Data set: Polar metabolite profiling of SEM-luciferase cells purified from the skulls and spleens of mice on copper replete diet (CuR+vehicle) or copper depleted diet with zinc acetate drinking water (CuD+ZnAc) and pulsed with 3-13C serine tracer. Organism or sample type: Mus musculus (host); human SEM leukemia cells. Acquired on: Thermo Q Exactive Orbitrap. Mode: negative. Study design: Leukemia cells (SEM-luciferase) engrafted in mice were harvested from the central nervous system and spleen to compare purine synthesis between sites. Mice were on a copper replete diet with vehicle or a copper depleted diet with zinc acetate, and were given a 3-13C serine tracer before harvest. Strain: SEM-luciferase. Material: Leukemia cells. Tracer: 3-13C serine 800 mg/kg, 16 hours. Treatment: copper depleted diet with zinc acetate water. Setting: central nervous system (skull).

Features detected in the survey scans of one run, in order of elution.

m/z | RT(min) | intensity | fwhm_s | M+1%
314.951 | 1.99 | 4.3e5 | 16 | -
828.579 | 1.99 | 3.4e5 | 32 | -
354.103 | 1.99 | 3.0e5 | 11 | -
152.985 | 1.99 | 2.5e5 | 7 | -
168.008 | 1.99 | 2.3e5 | 6 | -
251.166 | 1.99 | 2.1e5 | 10 | -
171.139 | 2.01 | 2.8e6 | 20 | 10
76.970 | 2.01 | 1.2e6 | 165 | -
210.041 | 2.01 | 1.2e6 | 22 | -
584.359 | 2.01 | 1.1e6 | 17 | -
221.155 | 2.01 | 7.0e5 | 30 | -
201.114 | 2.01 | 6.6e5 | 28 | -
213.150 | 2.01 | 5.5e5 | 22 | -
480.311 | 2.01 | 5.5e5 | 13 | -
332.985 | 2.01 | 5.4e5 | 9 | -
256.192 | 2.01 | 3.6e5 | 14 | -
258.985 | 2.01 | 3.1e5 | 6 | -
183.139 | 2.01 | 3.0e5 | 13 | -
329.177 | 2.01 | 2.6e5 | 6 | -
378.812 | 2.01 | 2.2e5 | 9 | -
191.020 | 2.01 | 2.2e5 | 20 | -
243.034 | 2.03 | 9.6e5 | 9 | -
457.055 | 2.04 | 2.8e6 | 10 | 25
258.008 | 2.04 | 2.3e6 | 17 | -
274.003 | 2.04 | 1.8e6 | 21 | -
219.176 | 2.04 | 7.3e5 | 16 | -
132.057 | 2.04 | 7.1e5 | 11 | -
283.192 | 2.04 | 4.7e5 | 36 | -
322.074 | 2.04 | 4.0e5 | 11 | -
195.139 | 2.04 | 4.0e5 | 24 | -
229.145 | 2.04 | 3.1e5 | 26 | -
255.161 | 2.04 | 2.9e5 | 15 | -
331.193 | 2.04 | 2.4e5 | 7 | -
303.234 | 2.04 | 2.1e5 | 5 | -
893.578 | 2.04 | 2.1e5 | 10 | -
340.204 | 2.06 | 1.8e6 | 135 | -
135.030 | 2.06 | 1.8e6 | 63 | -
322.619 | 2.06 | 1.4e6 | 9 | 36
269.132 | 2.06 | 1.3e6 | 36 | 24
556.328 | 2.06 | 8.9e5 | 20 | -
